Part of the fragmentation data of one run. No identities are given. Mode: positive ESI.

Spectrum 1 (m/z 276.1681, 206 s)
146.065 / 24
157.057 / 11
159.071 / 27
160.075 / 27
172.124 / 11
174.061 / 39
175.068 / 84
176.069 / 41
186.059 / 18
187.060 / 11
188.070 / 34
198.095 / 9
202.091 / 17
216.108 / 9
228.143 / 11
258.154 / 100
259.159 / 16
274.182 / 40

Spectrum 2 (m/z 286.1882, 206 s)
120.062 / 19
158.065 / 20
159.071 / 100
172.006 / 16
172.076 / 43
173.078 / 17
175.065 / 36
184.080 / 69
185.080 / 15
186.062 / 17
188.064 / 24
197.094 / 15
198.092 / 44
199.092 / 34
202.101 / 22
240.139 / 15
268.172 / 67
270.189 / 54

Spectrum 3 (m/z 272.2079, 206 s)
76.040 / 14
93.061 / 10
138.014 / 9
146.065 / 13
159.073 / 100
160.067 / 10
172.080 / 17
173.988 / 10
175.063 / 11
176.074 / 17
184.079 / 85
185.081 / 13
186.085 / 23
198.091 / 26
199.094 / 9
201.078 / 9
236.998 / 11
270.187 / 79

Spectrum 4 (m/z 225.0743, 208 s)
152.053 / 9
153.050 / 10
170.062 / 7
171.056 / 5
179.062 / 100
180.066 / 26
197.074 / 4
207.058 / 36
208.061 / 9

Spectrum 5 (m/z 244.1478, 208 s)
144.048 / 20
146.061 / 23
158.063 / 76
159.069 / 100
160.074 / 25
162.057 / 53
172.078 / 37
173.081 / 18
174.054 / 25
175.063 / 33
176.073 / 40
177.073 / 18
184.077 / 19
196.074 / 20
197.084 / 14
198.090 / 21
212.106 / 15
216.100 / 30

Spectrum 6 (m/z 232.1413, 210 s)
104.053 / 3
133.053 / 4
146.063 / 16
147.070 / 34
148.070 / 4
149.069 / 5
159.068 / 5
160.075 / 5
175.065 / 100
176.070 / 26
177.067 / 5
188.077 / 9
189.070 / 3
222.993 / 3
230.148 / 11

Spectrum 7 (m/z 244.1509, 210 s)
144.046 / 11
145.085 / 8
146.058 / 7
158.061 / 17
159.069 / 100
172.076 / 20
173.088 / 14
175.062 / 17
183.071 / 7
184.077 / 32
185.083 / 14
186.089 / 17
188.062 / 9
198.090 / 11
210.089 / 6
212.104 / 15
216.099 / 7
242.162 / 20

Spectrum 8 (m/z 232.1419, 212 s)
99.992 / 6
130.065 / 17
140.058 / 5
146.062 / 23
147.065 / 13
148.070 / 7
158.065 / 10
159.070 / 7
172.078 / 8
173.086 / 5
174.069 / 5
175.065 / 100
176.069 / 21
186.061 / 9
188.067 / 9
189.079 / 7
214.126 / 6
230.154 / 18

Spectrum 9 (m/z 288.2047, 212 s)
145.058 / 18
159.069 / 100
160.072 / 22
162.059 / 15
172.081 / 24
173.833 / 12
175.062 / 36
184.077 / 38
185.088 / 12
186.078 / 13
187.099 / 11
188.072 / 16
198.098 / 29
199.102 / 13
240.142 / 12
270.186 / 36
271.194 / 14
286.183 / 70

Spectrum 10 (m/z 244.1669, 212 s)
81.072 / 9
130.065 / 12
146.065 / 8
155.074 / 8
158.060 / 15
159.071 / 100
160.080 / 12
172.080 / 26
173.092 / 13
181.101 / 9
183.066 / 11
184.076 / 79
185.089 / 11
186.085 / 20
188.075 / 10
198.097 / 10
212.106 / 13
242.151 / 29

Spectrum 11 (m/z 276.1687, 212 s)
146.059 / 31
147.070 / 22
159.071 / 15
173.086 / 9
174.077 / 10
175.066 / 100
176.075 / 22
179.057 / 8
185.086 / 9
186.102 / 12
188.068 / 26
199.094 / 9
200.097 / 8
210.088 / 13
229.156 / 9
256.169 / 28
258.149 / 34
274.182 / 75

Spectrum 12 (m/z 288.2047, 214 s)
145.050 / 23
158.065 / 38
159.071 / 100
160.077 / 21
162.054 / 34
172.078 / 25
173.086 / 22
175.065 / 46
176.072 / 15
183.069 / 21
184.079 / 41
185.084 / 22
186.095 / 23
198.097 / 26
216.108 / 15
268.172 / 16
270.190 / 73
286.178 / 64

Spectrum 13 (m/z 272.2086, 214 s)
116.052 / 5
130.067 / 6
156.068 / 5
159.069 / 62
160.073 / 41
162.057 / 10
168.092 / 8
172.077 / 54
173.087 / 13
175.066 / 15
178.061 / 6
183.065 / 6
184.077 / 53
185.085 / 54
186.090 / 21
188.072 / 13
198.101 / 9
270.185 / 100

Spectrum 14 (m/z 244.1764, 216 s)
91.056 / 4
130.060 / 3
144.051 / 4
146.063 / 6
158.058 / 4
159.071 / 44
160.073 / 11
168.084 / 8
172.079 / 23
173.086 / 4
175.067 / 5
184.079 / 20
185.087 / 7
186.088 / 6
187.097 / 6
188.070 / 4
242.158 / 10
244.173 / 100

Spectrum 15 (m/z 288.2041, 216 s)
158.064 / 17
159.070 / 100
160.074 / 17
162.057 / 17
172.078 / 33
174.058 / 14
175.071 / 33
176.067 / 12
183.069 / 14
184.078 / 42
185.086 / 26
186.092 / 14
188.071 / 14
198.093 / 20
212.107 / 16
270.188 / 51
271.193 / 11
286.182 / 75

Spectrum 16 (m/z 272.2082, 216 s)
141.048 / 6
158.065 / 6
159.072 / 84
160.080 / 13
168.084 / 13
172.078 / 49
173.083 / 16
175.066 / 36
183.066 / 8
184.078 / 59
185.087 / 36
186.095 / 23
188.073 / 8
190.089 / 6
195.059 / 6
198.091 / 10
239.182 / 7
270.187 / 100

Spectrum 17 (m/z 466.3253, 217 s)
147.117 / 10
157.105 / 11
158.086 / 20
161.135 / 8
187.150 / 9
198.112 / 9
199.151 / 27
209.139 / 24
213.168 / 24
225.173 / 17
227.153 / 20
239.091 / 9
239.182 / 9
242.162 / 8
319.245 / 40
337.253 / 79
338.260 / 11
412.288 / 100

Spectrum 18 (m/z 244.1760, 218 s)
130.064 / 15
146.064 / 12
147.069 / 13
158.064 / 6
159.071 / 100
160.074 / 10
162.055 / 10
168.083 / 7
172.079 / 32
173.082 / 7
174.059 / 10
175.064 / 30
176.068 / 6
184.078 / 19
185.082 / 18
186.093 / 9
188.064 / 5
242.152 / 14

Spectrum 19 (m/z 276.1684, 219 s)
103.042 / 6
116.052 / 6
146.067 / 10
147.065 / 6
148.083 / 7
159.071 / 17
160.074 / 19
175.065 / 62
176.076 / 6
184.082 / 8
188.069 / 14
189.074 / 13
198.088 / 11
202.080 / 14
232.146 / 8
258.154 / 12
273.202 / 9
274.183 / 100

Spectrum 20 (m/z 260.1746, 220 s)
130.066 / 4
144.048 / 5
146.062 / 12
147.071 / 22
158.062 / 14
159.071 / 65
160.073 / 7
162.058 / 18
172.079 / 20
175.066 / 100
176.070 / 22
184.078 / 6
185.081 / 4
186.091 / 27
188.074 / 20
189.079 / 6
198.094 / 5
258.155 / 11

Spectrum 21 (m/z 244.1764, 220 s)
130.066 / 3
146.060 / 4
147.066 / 4
158.061 / 2
159.071 / 42
160.072 / 7
162.060 / 2
172.079 / 25
173.086 / 5
175.066 / 9
176.070 / 4
183.071 / 1
184.078 / 8
185.086 / 8
186.090 / 9
198.088 / 2
242.157 / 9
244.173 / 100

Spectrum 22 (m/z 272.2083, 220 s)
130.067 / 6
146.059 / 6
156.084 / 4
159.070 / 93
160.077 / 8
168.082 / 11
172.077 / 55
173.085 / 13
175.068 / 9
176.066 / 5
184.077 / 58
185.084 / 46
186.093 / 22
188.076 / 8
198.095 / 12
199.100 / 6
200.110 / 5
270.188 / 100

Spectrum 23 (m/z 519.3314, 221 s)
162.056 / 3
258.151 / 16
260.166 / 100
261.167 / 10
262.170 / 3
379.983 / 3

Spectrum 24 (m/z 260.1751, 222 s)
130.069 / 8
144.047 / 5
146.061 / 12
147.071 / 17
158.062 / 13
159.071 / 74
160.073 / 15
162.057 / 32
172.079 / 20
173.084 / 6
175.066 / 100
176.070 / 23
183.071 / 5
184.080 / 5
186.094 / 33
188.074 / 22
198.093 / 5
258.154 / 8

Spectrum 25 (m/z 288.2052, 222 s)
146.062 / 13
156.080 / 10
158.058 / 13
159.070 / 100
160.075 / 21
162.056 / 17
172.080 / 25
175.066 / 42
183.069 / 25
184.078 / 40
185.080 / 11
186.093 / 27
188.075 / 12
198.092 / 23
212.111 / 8
268.166 / 9
270.189 / 52
286.183 / 86

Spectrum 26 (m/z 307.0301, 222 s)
120.048 / 25
141.983 / 12
145.050 / 14
158.057 / 14
159.068 / 12
170.122 / 13
177.067 / 12
184.077 / 16
186.053 / 17
198.093 / 17
203.028 / 76
219.992 / 66
230.121 / 14
261.014 / 51
262.019 / 13
286.186 / 100
287.181 / 29
304.196 / 14

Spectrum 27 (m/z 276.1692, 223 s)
116.967 / 7
133.094 / 9
158.065 / 6
159.070 / 21
160.067 / 8
172.073 / 8
173.081 / 13
175.063 / 88
176.068 / 14
176.880 / 8
186.119 / 8
188.074 / 36
202.087 / 17
258.152 / 10
273.200 / 10
274.024 / 6
274.183 / 100
276.172 / 17

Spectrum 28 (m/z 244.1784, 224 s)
130.066 / 5
158.062 / 8
159.071 / 100
160.074 / 26
168.082 / 3
172.078 / 37
173.085 / 12
175.067 / 4
184.077 / 18
185.082 / 8
186.092 / 11
242.157 / 18

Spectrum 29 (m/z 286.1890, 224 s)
145.047 / 9
147.069 / 10
158.062 / 16
159.069 / 100
160.074 / 14
162.058 / 10
172.076 / 38
175.065 / 42
183.069 / 18
184.078 / 30
185.082 / 18
186.081 / 10
188.071 / 11
198.094 / 38
202.087 / 9
212.106 / 20
226.132 / 10
270.187 / 41

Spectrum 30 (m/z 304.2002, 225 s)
147.061 / 8
156.084 / 12
159.066 / 20
172.080 / 9
175.062 / 32
176.072 / 20
182.149 / 9
184.077 / 17
185.082 / 8
186.063 / 23
188.070 / 27
198.091 / 35
284.164 / 12
286.184 / 100
287.182 / 42
288.155 / 9
302.171 / 11
304.203 / 16

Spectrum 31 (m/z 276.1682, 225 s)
146.065 / 7
147.073 / 13
159.064 / 14
160.068 / 11
162.050 / 8
174.077 / 10
175.064 / 80
176.069 / 7
177.067 / 5
178.052 / 5
186.098 / 15
188.075 / 11
192.053 / 5
198.094 / 5
201.096 / 4
202.086 / 5
273.212 / 15
274.185 / 100

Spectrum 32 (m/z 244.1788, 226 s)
130.070 / 3
158.062 / 5
159.070 / 100
160.073 / 16
172.079 / 30
173.085 / 4
184.079 / 17
185.086 / 11
186.082 / 3
187.093 / 4
242.158 / 15

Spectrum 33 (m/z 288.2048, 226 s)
146.062 / 9
156.083 / 12
158.063 / 16
159.071 / 69
160.078 / 22
162.058 / 26
172.078 / 30
175.067 / 18
183.072 / 15
184.076 / 47
185.084 / 18
186.090 / 34
188.073 / 31
198.096 / 43
199.093 / 11
240.141 / 12
270.186 / 41
286.185 / 100

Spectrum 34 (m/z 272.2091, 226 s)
144.092 / 4
147.073 / 4
158.060 / 3
159.072 / 63
160.075 / 9
168.080 / 7
172.078 / 36
173.082 / 6
175.065 / 11
184.079 / 64
185.085 / 39
186.090 / 13
187.098 / 4
188.070 / 4
198.093 / 8
199.100 / 5
200.109 / 6
270.189 / 100

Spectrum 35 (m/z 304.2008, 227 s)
144.046 / 11
146.063 / 11
159.065 / 28
160.077 / 6
172.077 / 13
174.063 / 11
175.064 / 17
176.069 / 9
184.077 / 7
186.050 / 7
198.095 / 5
212.110 / 8
230.121 / 9
268.167 / 9
284.165 / 11
286.184 / 100
287.185 / 21
302.175 / 6

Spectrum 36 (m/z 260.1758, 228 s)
144.049 / 5
146.063 / 6
147.070 / 13
158.063 / 13
159.071 / 100
160.073 / 15
162.057 / 27
163.060 / 3
172.078 / 25
173.083 / 7
175.065 / 59
176.070 / 10
184.079 / 4
186.093 / 39
187.097 / 6
188.074 / 14
214.127 / 5
258.159 / 4

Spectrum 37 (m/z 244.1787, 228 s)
130.067 / 8
146.063 / 4
147.061 / 4
158.060 / 4
159.071 / 100
160.077 / 29
162.057 / 3
168.084 / 4
172.078 / 39
173.081 / 9
175.064 / 16
176.069 / 6
184.078 / 21
185.085 / 11
186.092 / 9
242.154 / 18

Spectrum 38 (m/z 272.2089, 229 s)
116.052 / 4
144.046 / 4
158.073 / 3
159.071 / 75
160.073 / 10
162.058 / 4
168.087 / 6
172.079 / 35
173.086 / 15
175.066 / 10
183.073 / 5
184.076 / 57
185.083 / 35
186.091 / 19
187.097 / 4
198.092 / 11
199.101 / 5
270.189 / 100

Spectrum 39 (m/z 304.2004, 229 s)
117.077 / 7
144.048 / 13
158.068 / 17
159.073 / 21
174.058 / 10
175.070 / 13
176.077 / 20
183.067 / 7
188.072 / 13
198.087 / 17
199.068 / 9
226.116 / 11
284.178 / 15
285.182 / 9
286.181 / 100
287.183 / 17
302.177 / 18
304.197 / 11

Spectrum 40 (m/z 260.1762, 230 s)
130.067 / 9
144.045 / 5
146.062 / 9
147.070 / 14
158.062 / 21
159.071 / 100
160.074 / 20
162.058 / 29
172.079 / 29
173.083 / 8
175.066 / 68
176.069 / 13
184.077 / 7
186.094 / 51
188.074 / 18
198.093 / 5
214.125 / 5
258.152 / 6

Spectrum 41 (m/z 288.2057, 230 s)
158.062 / 11
159.070 / 52
160.072 / 13
162.056 / 7
172.078 / 19
173.082 / 6
175.065 / 12
183.070 / 6
184.078 / 22
185.082 / 15
186.085 / 13
188.076 / 5
198.094 / 19
199.096 / 7
226.123 / 7
270.189 / 100
271.188 / 18
286.182 / 37

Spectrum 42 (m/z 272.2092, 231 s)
130.065 / 5
132.079 / 4
158.065 / 7
159.069 / 87
160.075 / 16
168.082 / 9
169.083 / 5
172.078 / 45
173.084 / 9
175.064 / 15
184.077 / 68
185.084 / 47
186.090 / 17
188.070 / 4
198.094 / 11
199.100 / 4
214.126 / 4
270.188 / 100

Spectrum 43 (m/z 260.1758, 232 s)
130.068 / 10
146.062 / 16
147.069 / 23
158.063 / 18
159.071 / 100
160.074 / 15
162.057 / 33
172.078 / 26
173.084 / 8
175.066 / 97
176.070 / 23
183.071 / 12
184.077 / 17
186.092 / 48
188.073 / 23
198.093 / 20
199.098 / 8
258.152 / 19

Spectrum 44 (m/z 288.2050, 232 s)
156.084 / 9
158.062 / 17
159.070 / 75
160.077 / 13
162.057 / 24
172.077 / 19
174.061 / 10
175.064 / 40
176.071 / 13
184.076 / 44
185.085 / 19
186.084 / 15
188.076 / 23
189.080 / 9
198.095 / 47
199.097 / 13
212.113 / 19
286.182 / 100

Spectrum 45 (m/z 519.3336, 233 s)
258.152 / 28
260.168 / 100
261.169 / 12

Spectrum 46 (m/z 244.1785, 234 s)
130.067 / 8
146.059 / 3
158.062 / 4
159.071 / 100
160.073 / 16
168.085 / 8
172.078 / 36
173.083 / 8
184.078 / 64
185.084 / 47
186.089 / 10
198.095 / 6
242.156 / 59

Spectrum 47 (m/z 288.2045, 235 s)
158.061 / 18
159.070 / 100
160.075 / 23
162.055 / 32
172.077 / 19
173.082 / 10
175.065 / 37
176.070 / 10
183.069 / 16
184.075 / 34
185.082 / 15
186.083 / 18
188.071 / 11
198.095 / 33
212.108 / 9
226.126 / 12
270.192 / 9
286.183 / 100

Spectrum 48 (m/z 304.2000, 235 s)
116.050 / 7
148.070 / 5
158.065 / 6
159.072 / 12
172.082 / 6
174.056 / 11
175.059 / 12
176.071 / 6
178.052 / 7
186.050 / 5
188.072 / 6
212.113 / 8
226.126 / 5
240.139 / 10
284.196 / 8
286.181 / 100
287.186 / 15
288.190 / 7

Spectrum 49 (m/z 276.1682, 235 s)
118.066 / 5
147.072 / 11
159.071 / 19
160.075 / 11
162.058 / 11
172.084 / 5
175.065 / 77
176.068 / 11
184.073 / 5
185.937 / 5
188.072 / 25
200.076 / 4
202.090 / 7
214.080 / 5
258.144 / 10
273.206 / 12
274.183 / 100
276.168 / 13

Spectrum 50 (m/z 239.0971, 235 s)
120.048 / 6
156.084 / 5
159.067 / 15
160.075 / 10
165.975 / 8
168.088 / 19
172.074 / 18
177.067 / 6
183.067 / 9
183.955 / 7
184.078 / 100
185.089 / 58
186.098 / 25
198.100 / 7
199.101 / 6
200.103 / 6
201.078 / 8
222.147 / 6

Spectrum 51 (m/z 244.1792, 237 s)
158.063 / 4
159.071 / 100
160.074 / 16
172.079 / 34
173.084 / 8

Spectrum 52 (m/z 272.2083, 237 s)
158.064 / 7
159.070 / 100
160.074 / 13
168.085 / 6
172.078 / 46
173.084 / 12
175.064 / 5
184.078 / 44
185.084 / 41
186.092 / 12
188.072 / 6
198.095 / 9
199.104 / 6
270.189 / 86

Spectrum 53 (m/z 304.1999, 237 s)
144.047 / 4
146.060 / 3
158.062 / 10
159.068 / 19
160.077 / 6
172.074 / 6
174.058 / 3
175.067 / 7
176.069 / 7
184.081 / 7
186.057 / 5
188.078 / 3
197.085 / 4
198.093 / 20
212.114 / 3
268.173 / 4
286.183 / 100
287.185 / 18

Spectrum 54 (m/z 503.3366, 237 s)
159.068 / 6
244.173 / 100
245.176 / 14
260.168 / 40
261.174 / 5

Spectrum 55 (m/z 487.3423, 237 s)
70.071 / 4
188.073 / 5
214.099 / 3
242.158 / 5
244.170 / 100
245.173 / 19
246.170 / 4
252.016 / 7
260.167 / 15
261.167 / 8
271.199 / 4
288.232 / 4
290.194 / 4
294.188 / 5
369.129 / 4

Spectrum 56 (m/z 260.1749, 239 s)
130.069 / 7
144.049 / 4
146.064 / 17
147.071 / 26
158.064 / 16
159.072 / 83
160.074 / 12
162.058 / 22
172.079 / 23
173.084 / 6
175.067 / 100
176.070 / 24
186.094 / 39
187.098 / 5
188.074 / 29
189.080 / 7
200.111 / 5
214.126 / 3

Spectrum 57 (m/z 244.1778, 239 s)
130.070 / 7
131.058 / 4
145.051 / 5
146.058 / 6
159.072 / 100
160.074 / 8
162.057 / 6
168.084 / 5
172.079 / 31
173.083 / 15
175.067 / 11
184.073 / 6
186.064 / 14
187.059 / 6
201.079 / 5
213.084 / 5
217.141 / 5
242.162 / 15

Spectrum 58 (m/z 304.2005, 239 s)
158.062 / 6
159.069 / 15
160.075 / 6
162.057 / 7
172.076 / 5
174.057 / 5
175.067 / 5
176.074 / 13
184.077 / 16
185.086 / 6
186.056 / 3
188.076 / 4
198.093 / 15
268.176 / 3
286.184 / 100
287.187 / 14
288.196 / 3

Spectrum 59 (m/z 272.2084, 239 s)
146.063 / 2
158.061 / 3
159.070 / 29
160.075 / 3
168.081 / 3
172.079 / 13
173.084 / 6
175.067 / 4
182.098 / 1
184.078 / 25
185.084 / 10
186.090 / 4
188.074 / 3
198.093 / 4
199.102 / 2
200.110 / 1
270.188 / 36
272.205 / 100

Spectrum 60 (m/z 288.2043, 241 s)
146.062 / 10
147.071 / 11
158.064 / 31
159.071 / 95
160.078 / 19
162.056 / 29
172.080 / 35
173.084 / 12
174.058 / 9
175.065 / 53
176.069 / 9
184.076 / 36
185.085 / 13
186.087 / 26
198.094 / 35
199.098 / 10
240.136 / 8
286.184 / 100

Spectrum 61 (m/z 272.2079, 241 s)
130.071 / 1
159.071 / 32
160.077 / 6
168.088 / 2
169.082 / 1
172.079 / 19
173.084 / 7
175.065 / 2
183.069 / 1
184.079 / 28
185.085 / 16
186.094 / 5
198.097 / 2
200.096 / 2
270.189 / 42
272.205 / 100

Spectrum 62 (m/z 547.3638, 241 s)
159.069 / 6
260.168 / 100
261.172 / 17
285.208 / 6
286.185 / 61
287.187 / 15
288.199 / 43
289.202 / 13
471.422 / 3
484.002 / 3

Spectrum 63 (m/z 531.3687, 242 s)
162.057 / 4
258.155 / 5
260.166 / 100
261.171 / 9
270.188 / 66
271.191 / 11
272.200 / 79
273.204 / 19
274.181 / 7

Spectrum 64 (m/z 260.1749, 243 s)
130.068 / 4
146.062 / 12
147.070 / 21
158.063 / 9
159.071 / 42
160.073 / 7
162.057 / 13
172.077 / 10
175.066 / 100
176.069 / 19
186.091 / 17
188.073 / 24
189.079 / 5
258.163 / 3

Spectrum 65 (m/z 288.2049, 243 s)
146.061 / 14
158.063 / 14
159.070 / 100
160.076 / 13
162.057 / 43
172.080 / 32
175.065 / 60
176.072 / 13
183.069 / 10
184.076 / 35
185.083 / 9
186.088 / 48
188.072 / 16
198.093 / 39
199.095 / 14
226.127 / 10
270.188 / 11
286.183 / 89

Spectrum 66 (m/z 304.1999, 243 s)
146.059 / 8
147.073 / 7
158.066 / 25
159.070 / 73
160.072 / 10
172.073 / 8
174.052 / 9
175.065 / 36
176.072 / 34
186.058 / 41
201.081 / 29
202.085 / 10
214.092 / 15
256.181 / 12
284.182 / 9
286.180 / 100
287.184 / 17
302.178 / 35

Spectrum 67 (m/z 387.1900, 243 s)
93.073 / 18
94.078 / 13
105.071 / 100
106.070 / 15
119.044 / 9
121.068 / 21
157.097 / 9
175.063 / 9
228.133 / 10
229.126 / 13
245.102 / 10
263.114 / 8
274.177 / 8
280.258 / 10
287.193 / 8
305.137 / 9
329.209 / 8
355.215 / 10

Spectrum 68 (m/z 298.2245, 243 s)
118.947 / 8
146.052 / 6
158.059 / 9
159.072 / 44
160.072 / 9
162.058 / 13
168.075 / 6
172.082 / 30
173.086 / 15
175.063 / 9
176.068 / 11
183.071 / 9
184.078 / 8
188.064 / 8
196.084 / 9
239.083 / 6
296.206 / 9
298.222 / 100

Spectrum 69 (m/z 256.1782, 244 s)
146.061 / 18
147.070 / 14
159.069 / 23
162.056 / 4
172.079 / 18
174.056 / 9
175.064 / 51
184.073 / 8
185.080 / 4
186.058 / 100
187.061 / 5
188.074 / 19
189.083 / 10
198.086 / 6
200.074 / 14
201.081 / 5
202.082 / 5
256.175 / 16

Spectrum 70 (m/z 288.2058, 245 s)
146.061 / 15
158.062 / 15
159.071 / 84
160.070 / 11
162.058 / 42
172.075 / 46
174.056 / 9
175.065 / 62
176.070 / 16
183.069 / 14
184.077 / 36
186.084 / 19
188.074 / 27
198.092 / 35
199.098 / 11
200.075 / 10
240.137 / 9
286.182 / 100

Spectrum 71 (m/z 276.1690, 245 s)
146.062 / 12
147.070 / 9
159.070 / 49
160.073 / 11
162.056 / 14
172.078 / 17
173.081 / 5
175.064 / 96
176.070 / 20
177.067 / 5
178.053 / 10
186.092 / 22
188.074 / 26
189.082 / 7
200.104 / 6
202.086 / 13
273.206 / 11
274.184 / 100

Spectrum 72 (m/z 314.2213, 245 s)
120.041 / 19
156.084 / 17
158.065 / 25
159.070 / 64
162.051 / 19
163.056 / 32
172.075 / 100
173.086 / 37
184.076 / 60
188.072 / 18
196.064 / 20
198.094 / 31
199.103 / 24
200.067 / 19
200.130 / 22
260.052 / 22
296.206 / 54
312.210 / 24

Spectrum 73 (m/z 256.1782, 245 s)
146.064 / 7
147.071 / 4
158.067 / 5
159.070 / 26
172.077 / 20
173.084 / 4
174.056 / 9
175.065 / 39
176.068 / 9
183.073 / 4
184.081 / 14
185.089 / 4
186.058 / 100
187.058 / 5
188.073 / 21
198.096 / 7
200.078 / 5
202.093 / 9

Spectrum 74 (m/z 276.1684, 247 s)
132.046 / 4
146.061 / 15
147.070 / 5
159.070 / 29
162.057 / 13
172.077 / 10
173.085 / 3
175.065 / 75
176.069 / 16
178.054 / 3
186.092 / 14
187.095 / 8
188.073 / 15
189.081 / 9
202.087 / 10
230.120 / 6
273.206 / 10
274.185 / 100

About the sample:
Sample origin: Pseudomonas aeruginosa
Acquired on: microTOF LC
This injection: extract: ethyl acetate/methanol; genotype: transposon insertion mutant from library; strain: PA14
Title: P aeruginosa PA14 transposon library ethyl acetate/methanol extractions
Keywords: proteomics
Repository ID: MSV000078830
